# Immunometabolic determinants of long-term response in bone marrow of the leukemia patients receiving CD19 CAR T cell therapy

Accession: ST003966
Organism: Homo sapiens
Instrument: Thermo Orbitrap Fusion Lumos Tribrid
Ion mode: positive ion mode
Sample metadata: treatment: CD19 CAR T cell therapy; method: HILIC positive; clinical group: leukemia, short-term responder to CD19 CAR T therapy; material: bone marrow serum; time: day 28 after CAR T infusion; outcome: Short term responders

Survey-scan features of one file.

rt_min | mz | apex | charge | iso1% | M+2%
9.57 | 106.086 | 5.3e5 | - | - | -
9.58 | 186.995 | 2.5e5 | - | - | -
9.59 | 198.951 | 2.1e5 | - | - | -
9.60 | 125.107 | 6.5e5 | - | - | -
9.61 | 74.096 | 7.7e5 | - | - | -
9.61 | 118.086 | 4.8e5 | - | - | -
9.62 | 325.161 | 9.8e5 | 1 | 11 | -
9.62 | 139.988 | 8.0e5 | - | - | -
9.62 | 116.071 | 7.1e5 | - | - | -
9.62 | 124.087 | 6.0e5 | - | - | -
9.62 | 142.948 | 2.7e5 | - | - | -
9.62 | 262.982 | 2.3e5 | - | - | -
9.62 | 122.081 | 2.3e5 | - | - | -
9.62 | 347.143 | 2.3e5 | - | - | -
9.63 | 140.002 | 2.1e6 | - | - | -
9.63 | 180.979 | 3.9e5 | - | - | -
9.63 | 280.954 | 2.9e5 | - | - | -
9.64 | 202.000 | 1.9e5 | - | - | -
9.65 | 173.078 | 1.2e6 | - | - | -
9.66 | 327.251 | 3.0e5 | - | - | -
9.66 | 341.266 | 2.2e5 | 1 | 19 | -
9.67 | 313.235 | 7.8e5 | 1 | 17 | -
9.67 | 357.261 | 2.6e5 | 1 | 22 | -
9.72 | 487.213 | 6.5e5 | 1 | 19 | -
9.73 | 80.131 | 7.0e5 | - | - | -
9.78 | 138.027 | 4.3e5 | - | - | -
9.80 | 307.013 | 1.7e6 | 1 | 31 | 24
9.80 | 143.036 | 1.2e6 | 1 | 11 | -
9.80 | 408.048 | 8.7e5 | - | - | -
9.80 | 269.045 | 6.5e5 | - | - | -
9.80 | 160.046 | 6.1e5 | - | - | -
9.80 | 409.049 | 4.1e5 | - | - | -
9.80 | 225.009 | 4.0e5 | - | - | -
9.80 | 469.018 | 3.7e5 | 1 | 47 | 47
9.80 | 449.024 | 3.7e5 | - | - | -
9.80 | 385.032 | 3.4e5 | 1 | 37 | 47
9.80 | 348.039 | 3.2e5 | - | - | -
9.80 | 411.008 | 2.9e5 | - | - | -
9.80 | 178.289 | 2.2e5 | - | - | -
9.80 | 467.022 | 2.1e5 | 1 | 48 | -
